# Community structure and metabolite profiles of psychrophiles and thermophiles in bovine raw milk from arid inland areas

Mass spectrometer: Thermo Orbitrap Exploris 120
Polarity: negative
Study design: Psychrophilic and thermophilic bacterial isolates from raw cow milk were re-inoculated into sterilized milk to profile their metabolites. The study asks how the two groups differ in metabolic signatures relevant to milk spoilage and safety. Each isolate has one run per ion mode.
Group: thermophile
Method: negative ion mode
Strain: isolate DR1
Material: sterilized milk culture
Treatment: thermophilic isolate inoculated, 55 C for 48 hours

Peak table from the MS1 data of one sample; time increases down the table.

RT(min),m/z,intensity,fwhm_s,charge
0.77,199.902,4.5e4,2,-
0.77,187.098,2.3e5,2,-
0.77,332.084,1.4e5,2,-
0.77,297.244,8.7e4,3,-
0.77,651.137,5.8e4,2,-
0.77,201.803,5.2e4,3,-
0.77,140.987,4.1e4,3,-
0.78,199.806,2.3e5,3,-
0.78,908.276,2.0e5,1,-
0.78,827.269,1.5e5,3,1
0.78,491.138,1.3e5,2,-
0.78,115.921,1.2e5,2,-
0.78,402.090,7.4e4,4,-
0.78,216.052,6.1e4,2,-
0.78,989.323,5.2e4,3,-
0.78,302.074,2.3e5,2,-
0.78,431.105,1.5e5,3,-
0.79,665.216,2.3e5,3,1
0.79,415.147,1.8e5,3,-
0.79,346.100,1.7e5,3,-
0.79,881.258,1.2e5,1,-
0.79,221.067,1.1e5,3,-
0.79,441.036,8.1e4,2,-
0.79,519.159,6.6e4,2,-
0.79,459.046,2.2e5,2,-
0.79,231.099,1.4e5,2,-
0.79,276.988,1.0e5,1,-
0.79,349.073,1.0e5,1,-
0.79,863.301,9.6e4,1,-
0.79,177.031,8.4e4,2,-
0.79,165.041,6.6e4,2,-
0.79,373.082,6.4e4,3,-
0.79,202.073,6.3e4,3,-
0.79,875.281,6.0e4,4,-
0.79,445.132,5.4e4,4,-
0.80,486.002,2.3e5,1,-
0.80,529.160,2.3e5,1,-
0.80,116.929,2.1e5,2,-
0.80,489.002,1.9e5,1,-
0.80,275.055,1.8e5,2,-
0.80,483.000,1.7e5,1,-
0.80,302.065,1.6e5,1,-
0.80,397.117,1.5e5,1,-
0.80,291.067,1.5e5,1,-
0.80,319.081,1.4e5,2,-
0.80,547.172,1.2e5,2,-
0.80,311.099,1.0e5,3,-
0.80,469.022,9.7e4,1,-
0.80,305.065,9.0e4,1,-
0.80,683.234,8.6e4,2,-
0.80,351.089,8.6e4,1,-
0.80,424.033,8.0e4,2,-
0.80,184.062,7.1e4,1,-
0.80,509.130,5.0e4,4,-
0.80,263.018,4.3e4,1,-
0.80,231.028,2.5e5,2,-
0.80,357.105,2.2e5,2,-
0.80,253.094,1.8e5,3,-
0.80,256.060,1.5e5,2,-
0.80,171.067,1.3e5,2,-
0.80,313.115,1.3e5,3,-
0.80,209.067,1.0e5,4,-
0.80,181.072,1.0e5,5,-
0.80,233.025,9.9e4,1,-
0.80,306.969,9.4e4,2,-
0.80,462.064,8.8e4,1,-
0.80,323.136,8.6e4,1,-
0.80,217.049,7.5e4,1,-
0.80,371.121,7.3e4,1,-
0.80,242.961,7.0e4,1,-
0.80,258.057,6.7e4,2,-
0.80,317.065,6.2e4,2,-
0.80,118.051,3.9e4,3,-
0.80,339.094,3.8e4,2,-
0.81,318.059,2.1e5,1,-
0.81,162.078,2.1e5,2,-
0.81,258.047,1.9e5,2,-
0.81,316.089,1.8e5,3,-
0.81,125.025,1.4e5,4,-
0.81,144.039,1.1e5,2,-
0.81,344.084,1.1e5,3,-
0.81,312.095,6.3e4,3,-
0.81,243.049,4.3e4,3,-
0.81,119.947,1.1e5,1,-
0.81,445.074,6.2e4,2,-
0.82,102.028,7.3e4,3,-
0.82,617.157,1.6e5,2,1
0.82,409.097,1.3e5,2,-
0.82,129.056,1.0e5,11,-
0.82,779.210,8.0e4,3,-
0.82,174.049,6.5e4,3,-
0.82,477.085,6.4e4,3,-
0.82,365.090,4.8e4,3,-
0.83,337.096,1.8e5,1,-
0.83,293.050,1.3e5,2,-
0.83,147.067,1.2e5,1,-
0.83,267.073,1.1e5,1,-
0.83,327.131,1.0e5,1,-
0.83,685.144,6.2e4,2,-
0.83,343.126,4.6e4,2,-
0.83,197.964,4.3e4,3,-
0.83,206.989,4.2e4,2,-
0.83,344.896,4.0e4,2,-
0.83,101.934,3.4e4,2,-
0.83,129.976,2.3e5,3,-
0.83,279.090,2.1e5,2,-
0.83,293.012,2.0e5,2,-
0.83,225.025,1.9e5,2,-
0.83,195.052,1.9e5,4,-
0.83,162.049,1.2e5,4,-
0.83,333.939,1.0e5,3,-
0.83,359.120,8.8e4,4,-
0.83,281.088,8.2e4,2,-
0.83,545.073,8.1e4,3,-
0.83,296.136,7.5e4,2,-
0.83,139.002,7.2e4,2,-
0.83,151.062,6.8e4,3,-
0.83,294.120,6.8e4,2,-
0.83,327.094,6.0e4,4,-
0.83,529.140,4.8e4,2,-
0.83,185.044,3.9e4,2,-
0.83,114.031,2.6e4,1,-
0.84,102.957,2.3e5,5,-
0.84,307.085,1.3e5,1,-
0.84,277.074,1.2e5,2,-
0.84,361.000,1.2e5,2,-
0.84,591.079,8.8e4,2,-
0.84,170.945,6.2e4,4,-
0.84,469.915,6.2e4,2,-
0.84,496.975,5.2e4,2,-
0.84,220.083,4.9e4,1,-
0.84,159.030,4.6e4,6,-
0.84,412.884,4.5e4,4,-
0.84,265.951,4.4e4,4,-
0.84,305.944,4.3e4,2,-
0.84,537.902,4.2e4,1,-
0.84,348.909,3.4e4,6,-
0.84,177.041,2.1e5,4,-
0.84,116.072,1.1e5,4,-
0.84,401.926,8.6e4,3,-
0.84,428.987,8.2e4,2,-
0.84,414.900,7.7e4,4,-
0.84,278.925,7.4e4,4,-
0.84,616.848,7.1e4,4,-
0.84,659.066,3.9e4,2,-
0.85,374.907,2.2e5,3,-
0.85,510.882,1.7e5,3,-
0.85,611.871,1.0e5,4,1
0.85,184.060,9.9e4,2,-
0.85,480.872,9.2e4,3,-
0.85,104.954,8.6e4,4,-
0.85,218.104,7.5e4,2,-
0.85,147.030,7.4e4,4,-
0.85,577.877,7.4e4,4,-
0.85,376.904,6.3e4,4,-
0.85,482.888,5.8e4,3,-
0.85,772.834,5.5e4,4,-
0.85,684.836,5.2e4,3,-
0.85,388.022,4.9e4,2,-
0.85,523.998,4.9e4,1,-
0.85,512.880,4.1e4,4,-
0.85,320.035,3.9e4,2,-
0.85,226.966,3.7e4,8,-
0.85,232.987,3.6e4,5,-
0.85,666.870,2.4e5,4,-
0.85,114.990,2.4e5,3,-
0.85,442.895,2.3e5,3,-
0.85,868.816,1.8e5,3,-
0.85,732.840,1.6e5,3,-
0.85,898.826,1.5e5,3,-
0.85,592.883,1.5e5,2,-
0.85,660.871,1.1e5,2,-
0.85,308.917,1.1e5,2,-
0.85,596.866,9.7e4,5,1
0.85,548.860,9.5e4,4,-
0.85,578.870,9.3e4,3,-
0.85,346.912,8.5e4,4,-
0.85,358.945,6.4e4,4,-
0.85,928.837,5.8e4,3,-
0.85,646.861,5.5e4,2,-
0.85,728.858,5.4e4,1,-
0.85,396.934,5.0e4,5,-
0.85,752.825,4.7e4,4,-
0.85,416.898,4.7e4,2,-
0.85,906.794,4.4e4,2,-
0.85,157.012,3.9e4,7,-
0.85,754.886,3.7e4,1,-
0.85,368.962,3.6e4,3,-
0.85,252.047,3.4e4,1,-
0.85,563.879,3.2e4,4,-
0.86,238.932,2.3e5,4,-
0.86,800.828,1.6e5,4,-
0.86,223.046,8.7e4,4,-
0.86,966.813,7.8e4,3,-
0.86,240.929,7.8e4,5,-
0.86,747.846,6.7e4,3,-
0.86,528.878,5.9e4,5,-
0.86,482.934,5.9e4,4,-
0.86,239.078,5.7e4,4,-
0.86,840.822,5.3e4,3,-
